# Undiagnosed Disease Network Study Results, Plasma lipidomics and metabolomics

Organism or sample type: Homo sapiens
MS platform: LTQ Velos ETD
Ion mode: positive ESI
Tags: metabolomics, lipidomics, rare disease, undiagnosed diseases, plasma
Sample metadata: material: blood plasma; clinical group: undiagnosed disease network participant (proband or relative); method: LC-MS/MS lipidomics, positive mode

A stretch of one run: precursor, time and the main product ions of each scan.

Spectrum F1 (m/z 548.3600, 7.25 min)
high [>40%]: m/z 529.3467; 530.2928
mid [10-40%]: m/z 184.0258; 185.0365
low [<10%]: m/z 185.9987; 528.4391

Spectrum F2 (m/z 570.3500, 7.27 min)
high [>40%]: m/z 104.1068; 184.0733
mid [10-40%]: m/z 570.3550
low [<10%]: m/z 124.9998; 258.1104; 510.2678; 511.2700; 552.3452

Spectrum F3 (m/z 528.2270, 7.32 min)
high [>40%]: m/z 378.2322; 387.2781; 469.2644; 472.1720
mid [10-40%]: m/z 241.1927; 322.1716; 377.1357; 433.2033; 448.2485; 510.3127
low [<10%]: m/z 181.1312; 215.2182; 258.0656; 271.1695; 335.2405; 374.2352; 416.2188; 430.3490; 511.4255

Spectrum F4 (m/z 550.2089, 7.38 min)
high [>40%]: m/z 455.0677
mid [10-40%]: m/z 489.1846; 491.2307; 507.2608; 531.3433; 532.3176
low [<10%]: m/z 197.9265; 293.1304; 294.1479; 295.2156; 296.1801; 339.2268; 456.1308; 461.3271; 487.3816; 488.1666; 490.3110; 513.3976; 514.4202; 533.3931

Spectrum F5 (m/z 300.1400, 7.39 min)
high [>40%]: m/z 240.2774; 283.2084
mid [10-40%]: m/z 199.9937; 259.8748; 264.2441; 282.1347
low [<10%]: m/z 85.0830; 93.9675; 97.0530; 124.1208; 164.9410; 186.1655; 228.2461; 228.8580; 238.8172; 241.0927; 255.0034

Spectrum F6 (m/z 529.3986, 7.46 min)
high [>40%]: m/z 183.9991; 512.3234
mid [10-40%]: m/z 184.9825; 511.3159
low [<10%]: m/z 124.8842

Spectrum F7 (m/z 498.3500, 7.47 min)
high [>40%]: m/z 104.1069; 184.0734
mid [10-40%]: m/z 105.1102; 185.0770; 186.0778; 498.3455
low [<10%]: m/z 479.3331; 480.3356

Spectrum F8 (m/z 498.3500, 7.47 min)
high [>40%]: m/z 184.0149; 479.3793; 480.1729
mid [10-40%]: m/z 184.9853
low [<10%]: m/z 105.1306; 186.0006; 478.7222

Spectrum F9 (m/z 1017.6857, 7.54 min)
high [>40%]: m/z 184.0734
mid [10-40%]: m/z 104.1069; 496.3404
low [<10%]: m/z 124.9999; 478.3302; 522.3563

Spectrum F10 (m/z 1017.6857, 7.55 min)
high [>40%]: m/z 496.3182; 522.2977
mid [10-40%]: m/z 478.3262; 504.3530; 625.4223
low [<10%]: m/z 510.3312; 536.3176; 679.3461; 958.6482

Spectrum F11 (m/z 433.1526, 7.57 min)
high [>40%]: m/z 335.1025; 377.0179
mid [10-40%]: m/z 215.0692; 279.0656; 320.9603
low [<10%]: m/z 158.9921; 222.9785; 226.8130; 244.9249; 271.1255

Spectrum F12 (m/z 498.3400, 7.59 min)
high [>40%]: m/z 104.1069; 184.0735; 185.0771
mid [10-40%]: m/z 105.1102; 186.0778; 480.3355; 498.3460
low [<10%]: m/z 315.2807

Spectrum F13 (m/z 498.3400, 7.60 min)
high [>40%]: m/z 479.3171; 480.2974
mid [10-40%]: m/z 184.0192; 185.0249
low [<10%]: m/z 104.0591; 105.0503; 186.1073; 478.3413

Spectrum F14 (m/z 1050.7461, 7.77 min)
high [>40%]: m/z 104.1069; 184.0735; 522.3564; 529.3998
mid [10-40%]: m/z 504.3459
low [<10%]: m/z 124.9999; 258.1105; 511.3893

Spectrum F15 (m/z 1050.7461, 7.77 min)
high [>40%]: m/z 522.2932; 529.3173
mid [10-40%]: m/z 504.2885; 511.3282; 625.3588; 632.4398
low [<10%]: m/z 523.2639; 528.4901; 536.3748; 543.3546

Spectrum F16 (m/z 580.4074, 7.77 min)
high [>40%]: m/z 104.1069; 184.0731; 522.3564
low [<10%]: m/z 105.9858; 120.1080; 120.1472; 133.0909; 133.9551; 137.9923; 189.9144; 231.7925; 263.9577; 265.2836; 396.4825; 413.1740; 504.3418; 548.8633; 551.6982

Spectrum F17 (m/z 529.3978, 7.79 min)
high [>40%]: m/z 184.0734
mid [10-40%]: m/z 104.1069; 185.0770; 512.3925
low [<10%]: m/z 105.1102; 347.3357

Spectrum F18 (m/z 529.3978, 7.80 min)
high [>40%]: m/z 512.3374
mid [10-40%]: m/z 184.0001; 511.4053
low [<10%]: m/z 185.0198

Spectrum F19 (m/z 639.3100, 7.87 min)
high [>40%]: m/z 583.2487
mid [10-40%]: m/z 526.1840; 527.1862; 582.2460; 639.3125
low [<10%]: m/z 337.0244; 338.0274; 393.0866; 394.0900; 395.0913; 471.1240

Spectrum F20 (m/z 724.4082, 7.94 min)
high [>40%]: m/z 637.1446; 638.3773; 659.4045
mid [10-40%]: m/z 328.8792; 353.9186; 370.4381; 452.0953; 496.3461; 648.4604; 664.2919; 688.4409; 692.6548
low [<10%]: m/z 184.2336; 332.3454; 371.3588; 484.2300; 663.1848; 666.2831; 674.6203; 678.5917; 696.2107; 705.6163

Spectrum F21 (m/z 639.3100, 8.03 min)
high [>40%]: m/z 583.2491
mid [10-40%]: m/z 526.1838; 527.1870; 582.2463; 639.3129
low [<10%]: m/z 337.0245; 338.0273; 393.0868; 394.0901; 395.0920

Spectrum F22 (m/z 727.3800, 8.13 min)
high [>40%]: m/z 669.3315
mid [10-40%]: m/z 613.2681; 727.3873
low [<10%]: m/z 369.1825; 557.2012

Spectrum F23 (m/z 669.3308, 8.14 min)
high [>40%]: m/z 369.1830; 557.2073; 613.2695
mid [10-40%]: m/z 181.0264; 283.1097; 313.1204; 669.3323
low [<10%]: m/z 189.0314; 227.0473; 245.0942; 339.1726; 353.1885; 370.1860; 383.1986; 501.1446; 558.2098; 614.2742

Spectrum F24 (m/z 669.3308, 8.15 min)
high [>40%]: m/z 613.2535
mid [10-40%]: m/z 369.2066; 557.2131

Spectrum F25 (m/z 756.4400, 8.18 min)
high [>40%]: m/z 613.2686; 669.3326
mid [10-40%]: m/z 369.1830; 756.4343
low [<10%]: m/z 133.0844; 234.9659; 249.7762; 350.0189; 357.2096; 386.7599; 429.7823; 525.1671; 557.2025; 661.6224; 723.4503

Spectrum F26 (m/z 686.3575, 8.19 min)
high [>40%]: m/z 184.0733; 386.2081; 401.2078
mid [10-40%]: m/z 104.1071; 183.0168; 230.0943; 255.2321; 446.4440; 468.1414; 480.4922; 571.4001; 668.4493; 669.4375
low [<10%]: m/z 161.8241; 165.0252; 244.2162; 527.4803

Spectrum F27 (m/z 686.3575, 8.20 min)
high [>40%]: m/z 669.2891
low [<10%]: m/z 386.2903; 401.1992

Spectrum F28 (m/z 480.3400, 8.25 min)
high [>40%]: m/z 462.2713
mid [10-40%]: m/z 104.0945; 180.9794; 240.0097; 339.2900; 420.2132
low [<10%]: m/z 124.9681; 184.1940; 241.0808; 408.2159; 419.3536; 421.2669; 422.3122; 461.4377; 463.3127; 471.6815

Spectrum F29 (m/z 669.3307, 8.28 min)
high [>40%]: m/z 369.1829; 557.2069; 613.2692; 669.3322
mid [10-40%]: m/z 181.0263; 283.1095; 313.1201
low [<10%]: m/z 189.0313; 227.0473; 245.0942; 339.1723; 353.1879; 383.1986; 501.1443

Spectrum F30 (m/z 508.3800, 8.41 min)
high [>40%]: m/z 104.0211
mid [10-40%]: m/z 184.0240; 490.3578
low [<10%]: m/z 124.9811; 240.0751; 283.1414; 431.3022; 448.3510; 449.3882; 489.4503

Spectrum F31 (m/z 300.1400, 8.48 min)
high [>40%]: m/z 282.2350; 283.2219
mid [10-40%]: m/z 133.0366; 169.1110; 198.0406; 216.1324; 240.1928; 242.2549; 254.0406; 256.2010; 258.1259; 259.0118; 268.2545
low [<10%]: m/z 85.0985; 99.0286; 123.0287; 127.1002; 151.1021; 212.0257; 229.2560; 239.1937; 292.2719

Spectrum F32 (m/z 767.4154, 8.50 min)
high [>40%]: m/z 749.4554; 750.5039
mid [10-40%]: m/z 550.9971; 630.9833; 635.5173; 637.2975; 649.3460; 664.3637; 669.2713; 682.1021; 683.1054; 691.3322; 706.2997; 707.3608; 708.7037; 709.6984; 723.2111; 725.1060; 731.5214; 732.3270; 737.6327; 745.0579

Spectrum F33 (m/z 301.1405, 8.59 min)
high [>40%]: m/z 301.1434
low [<10%]: m/z 240.2324

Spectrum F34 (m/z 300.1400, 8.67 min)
high [>40%]: m/z 282.2630; 283.1804
mid [10-40%]: m/z 168.0248; 171.1962; 216.9642; 258.2147; 264.2243; 268.2539; 272.3002
low [<10%]: m/z 69.0230; 95.0840; 138.1448; 145.1859; 150.9976; 199.2248; 210.7613; 225.1535; 226.1198; 237.0329; 241.1937; 244.2487

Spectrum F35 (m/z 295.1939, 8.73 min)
high [>40%]: m/z 277.2381
mid [10-40%]: m/z 235.0717; 237.0079; 259.2462; 263.1443
low [<10%]: m/z 95.0783; 97.0747; 111.1009; 122.9938; 137.0321; 149.0522; 151.1546; 159.0714; 163.0677; 165.1198; 180.9742; 193.1015; 207.1003; 209.1284; 249.0127; 251.1458; 278.1921

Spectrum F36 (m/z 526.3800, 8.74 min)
high [>40%]: m/z 184.0734
mid [10-40%]: m/z 185.0771; 186.0777; 526.3799
low [<10%]: m/z 104.1068; 470.1225; 508.3670

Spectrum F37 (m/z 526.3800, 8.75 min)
high [>40%]: m/z 184.0101; 508.3003
mid [10-40%]: m/z 184.9960; 185.9796; 507.3560
low [<10%]: m/z 506.3197; 509.2619

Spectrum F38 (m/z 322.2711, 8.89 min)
high [>40%]: m/z 321.2104; 322.2718
mid [10-40%]: m/z 322.2147
low [<10%]: m/z 321.1512; 321.1669; 322.1431; 322.1736; 322.3523; 322.3706

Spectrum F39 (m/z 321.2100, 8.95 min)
high [>40%]: m/z 303.1636
mid [10-40%]: m/z 207.0059; 261.1331; 263.1600; 277.3174; 279.0182
low [<10%]: m/z 109.1483; 132.9915; 149.1227; 151.1410; 163.1107; 191.1073; 195.2224; 223.0861; 233.0208; 247.2330; 262.1942; 275.1455; 280.0041; 285.1807; 293.2499; 304.0286

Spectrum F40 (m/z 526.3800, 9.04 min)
high [>40%]: m/z 104.1069; 184.0735
mid [10-40%]: m/z 105.1103; 185.0771; 186.0779; 508.3671; 526.3774
low [<10%]: m/z 343.3117

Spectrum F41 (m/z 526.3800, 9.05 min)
high [>40%]: m/z 508.3708
mid [10-40%]: m/z 184.0675; 507.3905
low [<10%]: m/z 185.0812; 186.1499; 506.4343

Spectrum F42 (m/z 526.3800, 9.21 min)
high [>40%]: m/z 104.1069; 184.0734
mid [10-40%]: m/z 105.1102; 185.0770; 186.0779; 508.3674; 526.3776
low [<10%]: m/z 124.9998; 283.2626

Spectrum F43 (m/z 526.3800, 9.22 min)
high [>40%]: m/z 508.3708
mid [10-40%]: m/z 184.0419; 507.3896
low [<10%]: m/z 185.0293; 186.0348; 506.3775

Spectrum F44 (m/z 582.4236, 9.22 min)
high [>40%]: m/z 283.2634
mid [10-40%]: m/z 353.1868; 354.1913; 526.2318
low [<10%]: m/z 104.1071; 125.0037; 133.0857; 165.0320; 168.9422; 234.7883; 263.1881; 272.0558; 297.1248; 298.1289; 337.0238; 338.0288; 344.1979; 394.0946; 407.4865; 486.7052; 525.2219; 526.1684

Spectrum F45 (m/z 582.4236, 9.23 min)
high [>40%]: m/z 524.2732; 526.1385; 565.3258
mid [10-40%]: m/z 283.2355; 354.0872; 525.1896; 564.4623
low [<10%]: m/z 298.0776; 344.1904; 353.1662; 446.2174; 470.1483; 497.3194; 506.3221; 522.2471; 523.2441; 527.2231; 533.3928; 563.7305

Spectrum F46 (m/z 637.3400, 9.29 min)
high [>40%]: m/z 353.1883; 581.2880; 637.3436
mid [10-40%]: m/z 165.0314; 297.1254; 525.2271; 581.2115
low [<10%]: m/z 229.0995; 239.0837; 241.0629; 337.0242; 393.0871; 525.1639

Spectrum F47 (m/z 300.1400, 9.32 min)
high [>40%]: m/z 283.2974
mid [10-40%]: m/z 98.0635; 212.2063; 240.1124
low [<10%]: m/z 114.1058; 140.0895; 146.1793; 151.1240; 164.9629; 168.0807; 170.1809; 180.1337; 184.1374; 205.1725; 215.9227; 221.1194; 231.1940; 236.1328; 240.9274; 246.2003; 254.2720; 258.2017

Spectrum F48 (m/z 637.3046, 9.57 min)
high [>40%]: m/z 393.0125; 581.1955
mid [10-40%]: m/z 336.9683; 413.0816; 469.0712; 525.1233
low [<10%]: m/z 307.0285; 315.0359; 363.0965; 371.1284; 427.2336; 449.0750; 580.5603

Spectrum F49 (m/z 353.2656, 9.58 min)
high [>40%]: m/z 109.0968; 151.1162; 230.1534; 335.3385
mid [10-40%]: m/z 95.0967; 123.0402; 125.1106; 137.0959; 165.1958; 173.0485; 177.1281; 179.1991; 191.1043; 193.2292; 209.2678; 219.2123; 220.1765; 265.1985; 293.1919; 295.1667; 317.2554; 336.2974

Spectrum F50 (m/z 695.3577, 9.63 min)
high [>40%]: m/z 457.2213; 621.3762; 677.4550
mid [10-40%]: m/z 184.0026; 365.0769; 465.3229; 535.3332; 597.5850; 610.2116; 613.2119; 635.2902; 636.3794; 637.3376; 647.6030; 659.3816; 665.3039; 676.3748; 678.3380
low [<10%]: m/z 363.6664; 447.4754; 521.0578; 593.0681

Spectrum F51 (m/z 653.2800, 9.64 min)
high [>40%]: m/z 597.2205; 653.2836
mid [10-40%]: m/z 541.1577
low [<10%]: m/z 329.0975; 385.1603; 409.0638

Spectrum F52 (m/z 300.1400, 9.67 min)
high [>40%]: m/z 283.1738
mid [10-40%]: m/z 240.1459; 241.0692; 282.1749
low [<10%]: m/z 83.0219; 98.0802; 99.1007; 120.0428; 156.0432; 156.8100; 168.1982; 180.1396; 205.1895; 213.1361; 221.2401; 226.2144; 238.2589; 242.1117; 243.0156; 258.2875; 266.1291

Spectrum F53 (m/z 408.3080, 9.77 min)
high [>40%]: m/z 221.1337; 250.1696; 266.1422; 362.3080
mid [10-40%]: m/z 220.1248; 222.1715; 249.1453; 334.3295; 390.2945; 406.3477
low [<10%]: m/z 137.0831; 150.8057; 248.1369; 251.0955; 267.2140; 294.1276; 348.2305; 349.2987; 372.0798; 373.2542; 389.3937; 391.2592

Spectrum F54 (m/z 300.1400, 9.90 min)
high [>40%]: m/z 283.1708
mid [10-40%]: m/z 114.1207; 121.0627; 203.0080; 239.1981; 240.1325; 241.0493; 254.2030; 265.2482; 282.0692
low [<10%]: m/z 107.0053; 153.1920; 165.9253; 170.1502; 179.2123; 185.0871; 200.1170; 209.1637; 217.9174; 258.0952; 258.7763; 285.3407

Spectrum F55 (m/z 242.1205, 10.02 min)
high [>40%]: m/z 182.1331; 224.1686; 225.0651
mid [10-40%]: m/z 164.1697; 183.1512; 195.8609; 200.1459; 223.2263
low [<10%]: m/z 81.0194; 98.0588; 112.0361; 113.0601; 144.1663; 152.0475; 162.1446; 170.0945; 178.1396; 185.9976; 205.8734; 207.2422; 209.1568; 215.0279

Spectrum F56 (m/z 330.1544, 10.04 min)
high [>40%]: m/z 207.0238
mid [10-40%]: m/z 186.0471; 258.1706; 268.3209; 269.3154; 272.2141; 312.2509; 313.2571; 330.1552
low [<10%]: m/z 109.0963; 113.0892; 141.0276; 169.0402; 187.0532; 197.8802; 205.2169; 211.1495; 244.9898; 256.0572; 270.2422; 287.3214; 295.1052

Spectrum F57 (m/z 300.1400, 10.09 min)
high [>40%]: m/z 168.0791; 282.1948; 283.2675
mid [10-40%]: m/z 164.9751; 197.0892; 241.0453; 258.9904
low [<10%]: m/z 109.0781; 139.1572; 140.1864; 140.9754; 144.0664; 169.1266; 183.9495; 202.1320; 218.2462; 240.2266; 242.0658; 246.1526; 247.2705; 264.1370; 272.1661

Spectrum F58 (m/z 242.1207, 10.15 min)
high [>40%]: m/z 207.1411; 224.0339; 225.2260
mid [10-40%]: m/z 128.0058; 169.1673; 183.1840; 197.9830; 200.0400
low [<10%]: m/z 109.1451; 115.0573; 137.0039; 139.0450; 149.0047; 154.1952; 157.8214; 165.1238; 184.0898; 197.0319; 202.1721; 204.1183; 214.1601; 219.1559

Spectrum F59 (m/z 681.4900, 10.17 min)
high [>40%]: m/z 672.9944
mid [10-40%]: m/z 355.6903; 385.3891; 546.7951; 547.4069
low [<10%]: m/z 177.0567; 221.1283; 229.7591; 265.1179; 341.3245; 377.6829; 397.1406; 421.9960; 538.2114; 619.9258; 628.7959; 629.5091; 650.8855; 651.5394; 652.3972; 663.6933; 664.6643

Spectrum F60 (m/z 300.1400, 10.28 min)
high [>40%]: m/z 282.1769; 283.2198
mid [10-40%]: m/z 240.1263; 257.2183
low [<10%]: m/z 124.0688; 151.1135; 157.0960; 164.9514; 167.9096; 172.9932; 177.1921; 179.2040; 208.1544; 212.1152; 223.2025; 226.2203; 241.2909; 241.9967; 243.2878; 245.0089; 259.0157; 264.0862

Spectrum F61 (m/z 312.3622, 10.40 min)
high [>40%]: m/z 271.1431; 294.2190; 295.2663
mid [10-40%]: m/z 111.0980; 112.0813; 123.0589; 138.0969; 181.2314; 189.1699; 195.1138; 200.1228; 214.1472; 236.0632; 251.1974; 252.1246; 254.1612; 255.1161; 257.2773; 268.1852; 272.1126; 276.2952
low [<10%]: m/z 277.2817

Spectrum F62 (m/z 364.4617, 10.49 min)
high [>40%]: m/z 277.2467; 308.3596; 328.2985; 345.7339
mid [10-40%]: m/z 107.0389; 123.1624; 138.1673; 152.0822; 154.8533; 163.0919; 240.2097; 252.1563; 261.2802; 262.8562; 272.0283; 285.2096; 303.3573; 304.3268; 305.2639; 320.2370; 322.1290; 332.2890

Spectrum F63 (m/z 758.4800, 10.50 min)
high [>40%]: m/z 184.0733
mid [10-40%]: m/z 281.0509; 357.1470; 415.0382; 699.9160
low [<10%]: m/z 149.0457; 160.9814; 207.1889; 214.0702; 221.0836; 264.0524; 299.0611; 305.3623; 341.0187; 359.0322; 370.2035; 398.1904; 415.4609; 532.6566; 545.5022; 575.4250; 586.1476
